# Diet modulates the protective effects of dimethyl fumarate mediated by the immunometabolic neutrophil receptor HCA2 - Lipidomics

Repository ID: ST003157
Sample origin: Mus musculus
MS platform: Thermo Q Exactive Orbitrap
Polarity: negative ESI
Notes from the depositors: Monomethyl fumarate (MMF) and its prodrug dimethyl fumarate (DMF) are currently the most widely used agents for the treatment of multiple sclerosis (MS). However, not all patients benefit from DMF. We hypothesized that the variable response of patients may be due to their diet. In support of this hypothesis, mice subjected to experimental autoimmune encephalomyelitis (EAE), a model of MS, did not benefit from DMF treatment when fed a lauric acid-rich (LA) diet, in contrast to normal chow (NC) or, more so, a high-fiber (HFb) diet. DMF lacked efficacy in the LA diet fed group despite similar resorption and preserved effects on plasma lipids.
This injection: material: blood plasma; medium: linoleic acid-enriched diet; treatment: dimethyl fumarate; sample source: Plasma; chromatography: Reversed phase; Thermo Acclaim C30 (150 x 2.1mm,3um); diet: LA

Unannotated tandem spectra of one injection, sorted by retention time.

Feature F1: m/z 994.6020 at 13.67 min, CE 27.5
# S [above 30% of base peak]
112.9871
# M [10-30%]
91.9749
# W [below 10%]
224.0682 / 352.2937 / 373.9208 / 644.1258 / 681.2299 / 712.7574 / 724.0766

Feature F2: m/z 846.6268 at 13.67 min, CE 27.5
# S [above 30% of base peak]
281.2487
# M [10-30%]
91.9735 / 297.2800
# W [below 10%]
66.9981 / 92.8665 / 168.0439 / 199.9677 / 207.2515 / 315.1790 / 370.7220 / 406.9328 / 517.4136 / 653.6663 / 838.6688

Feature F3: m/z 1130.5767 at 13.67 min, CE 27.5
# S [above 30% of base peak]
112.9871
# M [10-30%]
91.9780
# W [below 10%]
92.1028 / 180.1372 / 180.9741 / 395.1894 / 403.4304 / 746.7481 / 992.4008

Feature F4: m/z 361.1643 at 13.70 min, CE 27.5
# S [above 30% of base peak]
221.1555 / 236.1060
# M [10-30%]
91.9724 / 91.9782 / 100.0284 / 220.1469 / 264.9572 / 293.1763

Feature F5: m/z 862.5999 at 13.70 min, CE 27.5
# S [above 30% of base peak]
91.9750 / 95.9241 / 118.9861 / 283.2430 / 303.2338 / 327.2316 / 409.6853 / 508.1659 / 542.1624
# M [10-30%]
79.0779

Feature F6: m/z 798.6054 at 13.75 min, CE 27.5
# S [above 30% of base peak]
279.2331 / 307.2647 / 311.2954
# M [10-30%]
91.9772 / 283.2643
# W [below 10%]
124.0987 / 142.1013 / 168.0446 / 210.0536 / 248.2199 / 310.9340 / 442.8859 / 591.4964

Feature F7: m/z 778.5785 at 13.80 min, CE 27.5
# S [above 30% of base peak]
329.2486
# M [10-30%]
91.9718 / 91.9780 / 285.2592 / 466.3315
# W [below 10%]
74.9042 / 181.1280 / 194.9260 / 456.4499

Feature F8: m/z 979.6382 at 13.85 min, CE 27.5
# S [above 30% of base peak]
112.9872
# M [10-30%]
91.9776 / 783.6391
# W [below 10%]
79.1040 / 89.0728 / 91.9715 / 225.1305 / 276.9792 / 357.9238 / 373.3563 / 772.1389 / 862.1431

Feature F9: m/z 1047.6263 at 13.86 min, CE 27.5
# S [above 30% of base peak]
91.9764 / 112.9871
# M [10-30%]
327.2270 / 365.6657
# W [below 10%]
101.8841 / 101.9172 / 291.0848

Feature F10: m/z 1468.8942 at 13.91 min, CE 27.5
# S [above 30% of base peak]
306.0831 / 1468.8893
# M [10-30%]
101.0257 / 158.0468 / 958.7225 / 1161.8005
# W [below 10%]
110.0262 / 112.0419 / 113.0260 / 114.0577 / 116.0368 / 119.0365 / 127.0415 / 128.0366 / 129.0954 / 130.0522 / 142.0521 / 143.0359 / 153.0203 / 154.0522 / 161.0469 / 170.0479 / 179.0573 / 184.0629 / 186.0417 / 202.0732 / 218.0675 / 262.0930 / 288.0720 / 304.1043 / 306.0522 / 378.3750 / 634.6135 / 778.6611 / 796.6699 / 1424.9198

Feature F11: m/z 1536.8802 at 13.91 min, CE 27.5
# S [above 30% of base peak]
306.0831 / 328.0647 / 1468.8904
# M [10-30%]
158.0474 / 634.6160 / 958.7303 / 1161.7990
# W [below 10%]
129.4741 / 138.3721 / 143.0363 / 145.0285 / 154.0525 / 163.2172 / 506.0011 / 523.2703 / 536.6166 / 579.7249 / 796.6712

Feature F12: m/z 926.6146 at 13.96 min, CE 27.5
# S [above 30% of base peak]
112.9872
# M [10-30%]
91.9776
# W [below 10%]
123.1263 / 153.9449 / 248.8634 / 412.7544 / 535.3394

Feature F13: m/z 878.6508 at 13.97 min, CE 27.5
# S [above 30% of base peak]
71.0137 / 89.0251 / 91.9729 / 91.9791 / 119.0367 / 436.3802 / 831.2625
# M [10-30%]
101.0260 / 126.9691 / 178.2012 / 259.8955 / 310.6728 / 600.1866

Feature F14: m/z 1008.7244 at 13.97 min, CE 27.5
# S [above 30% of base peak]
89.0253 / 91.9726 / 91.9790 / 101.0256 / 102.9376 / 171.8230 / 179.0562 / 256.9885 / 390.8953 / 538.8589 / 681.4312

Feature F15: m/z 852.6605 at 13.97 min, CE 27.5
# S [above 30% of base peak]
91.9742
# M [10-30%]
89.0247 / 119.0367 / 175.9727 / 192.7757 / 310.2857

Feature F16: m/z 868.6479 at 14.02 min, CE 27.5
# S [above 30% of base peak]
331.2648
# M [10-30%]
91.9724 / 91.9784
# W [below 10%]
120.8972 / 127.1002 / 151.9362 / 305.2521 / 344.9776 / 808.6143

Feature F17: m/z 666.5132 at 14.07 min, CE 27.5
# S [above 30% of base peak]
152.9971 / 241.2182
# M [10-30%]
78.9595 / 91.9775 / 288.2927 / 377.2115 / 395.2191
# W [below 10%]
106.0553 / 249.9099

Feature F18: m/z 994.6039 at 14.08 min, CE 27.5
# S [above 30% of base peak]
91.9747 / 112.9870
# M [10-30%]
89.9013 / 108.0205 / 160.1084 / 163.9077 / 291.9768 / 446.9573

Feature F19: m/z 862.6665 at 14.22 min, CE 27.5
# S [above 30% of base peak]
89.0255 / 91.9747 / 410.3625 / 717.5656
# M [10-30%]
125.9602 / 127.9353 / 264.0977 / 449.0208 / 465.8498 / 678.7080

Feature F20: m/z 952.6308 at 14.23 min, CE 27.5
# S [above 30% of base peak]
91.9729 / 112.9872
# M [10-30%]
130.8495 / 609.4969

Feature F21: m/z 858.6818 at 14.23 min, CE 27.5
# S [above 30% of base peak]
279.2337 / 283.2642 / 307.2645 / 798.6588
# M [10-30%]
91.9763 / 168.0447
# W [below 10%]
78.9595 / 217.7934 / 311.2942 / 423.8646 / 706.1964 / 706.3305

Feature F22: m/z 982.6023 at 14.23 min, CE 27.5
# S [above 30% of base peak]
91.9754 / 112.9873
# M [10-30%]
228.8802 / 430.2228 / 912.3116 / 958.9211

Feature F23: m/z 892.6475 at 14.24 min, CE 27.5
# S [above 30% of base peak]
91.9749 / 283.2434 / 327.2335
# M [10-30%]
92.0199 / 96.0913 / 99.0497 / 281.7578 / 303.2324 / 522.3947 / 832.6204

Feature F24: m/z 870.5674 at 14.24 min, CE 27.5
# S [above 30% of base peak]
91.9725 / 91.9787 / 283.2442 / 327.2330 / 492.3465 / 810.6608
# M [10-30%]
63.0891 / 119.0033 / 154.0517 / 168.0444 / 474.3262 / 501.1245 / 769.9017

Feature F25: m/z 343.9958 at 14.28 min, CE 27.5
# S [above 30% of base peak]
91.9779 / 103.9216 / 189.2042 / 300.0061 / 343.9984

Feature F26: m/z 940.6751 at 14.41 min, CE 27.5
# S [above 30% of base peak]
112.9873
# M [10-30%]
91.9731 / 529.9677
# W [below 10%]
371.8277 / 388.7691 / 390.0082 / 520.5568

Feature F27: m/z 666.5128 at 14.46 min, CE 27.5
# S [above 30% of base peak]
152.9972 / 241.2179 / 288.2927 / 622.3806
# M [10-30%]
78.9596 / 91.9730 / 91.9785 / 377.2095 / 620.3586
# W [below 10%]
55.0137 / 83.0264 / 152.0232 / 308.6997 / 395.2203 / 664.5814

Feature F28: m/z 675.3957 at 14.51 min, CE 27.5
# S [above 30% of base peak]
91.9746 / 261.1858 / 448.9387 / 529.4620 / 587.4146
# M [10-30%]
85.0726 / 235.9469 / 588.9756

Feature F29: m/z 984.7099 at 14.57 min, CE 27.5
# S [above 30% of base peak]
283.2649 / 303.2331
# M [10-30%]
91.9739 / 112.9866
# W [below 10%]
78.0018 / 104.8712 / 105.0018 / 582.2574 / 593.1345 / 705.1476 / 747.9590 / 766.5400

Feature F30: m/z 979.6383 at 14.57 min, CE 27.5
# S [above 30% of base peak]
91.9763 / 112.9872
# M [10-30%]
650.2260 / 704.6944 / 783.6456
# W [below 10%]
276.9257 / 632.5505

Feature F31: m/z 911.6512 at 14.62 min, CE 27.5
# S [above 30% of base peak]
112.9872
# M [10-30%]
91.9771 / 783.6364
# W [below 10%]
127.0208 / 167.9450 / 194.8932 / 283.2620 / 580.6607

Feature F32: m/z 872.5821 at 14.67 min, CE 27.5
# S [above 30% of base peak]
91.9724 / 283.2431 / 303.2331 / 307.2637 / 327.2335 / 494.3605
# M [10-30%]
91.9784 / 178.1123 / 192.9083 / 222.9748 / 279.2326 / 804.5820 / 812.6270

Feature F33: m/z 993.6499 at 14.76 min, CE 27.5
# S [above 30% of base peak]
112.9872
# M [10-30%]
797.6544
# W [below 10%]
91.9766 / 168.0439 / 180.9744 / 322.3524 / 486.4021 / 637.0976 / 676.0316

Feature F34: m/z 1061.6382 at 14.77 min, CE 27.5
# S [above 30% of base peak]
112.9871
# M [10-30%]
180.9736
# W [below 10%]
91.9722 / 91.9781

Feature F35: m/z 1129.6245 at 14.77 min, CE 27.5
# S [above 30% of base peak]
91.9758 / 112.9873
# M [10-30%]
180.9737 / 248.9604 / 409.4057
# W [below 10%]
92.9949 / 189.9148

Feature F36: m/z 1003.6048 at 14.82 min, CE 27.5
# S [above 30% of base peak]
78.9597 / 91.9730 / 102.9500 / 146.9398 / 190.9298 / 613.3441
# M [10-30%]
94.9144 / 159.0147 / 163.0450 / 714.0885 / 897.5859

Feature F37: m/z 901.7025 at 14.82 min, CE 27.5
# S [above 30% of base peak]
89.0251 / 797.6559
# M [10-30%]
91.9781 / 168.0440
# W [below 10%]
78.9596 / 84.1085 / 85.0023 / 91.9721 / 175.8841 / 641.1489 / 645.2471 / 893.5349 / 896.3043 / 896.9630

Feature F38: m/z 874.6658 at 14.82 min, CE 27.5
# S [above 30% of base peak]
61.9883
# M [10-30%]
91.9738 / 168.0444 / 797.6541
# W [below 10%]
115.9275 / 278.2043 / 360.6569 / 417.9802 / 800.6589

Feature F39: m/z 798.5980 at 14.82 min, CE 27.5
# S [above 30% of base peak]
78.9594 / 168.0442
# W [below 10%]
91.9738 / 122.9866 / 169.0479 / 450.3195

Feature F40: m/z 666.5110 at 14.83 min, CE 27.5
# S [above 30% of base peak]
91.9733 / 152.9974 / 241.2178
# M [10-30%]
54.0230 / 78.9595 / 212.8509 / 219.1522 / 288.2937 / 377.2115 / 395.2200 / 419.6599 / 448.7863
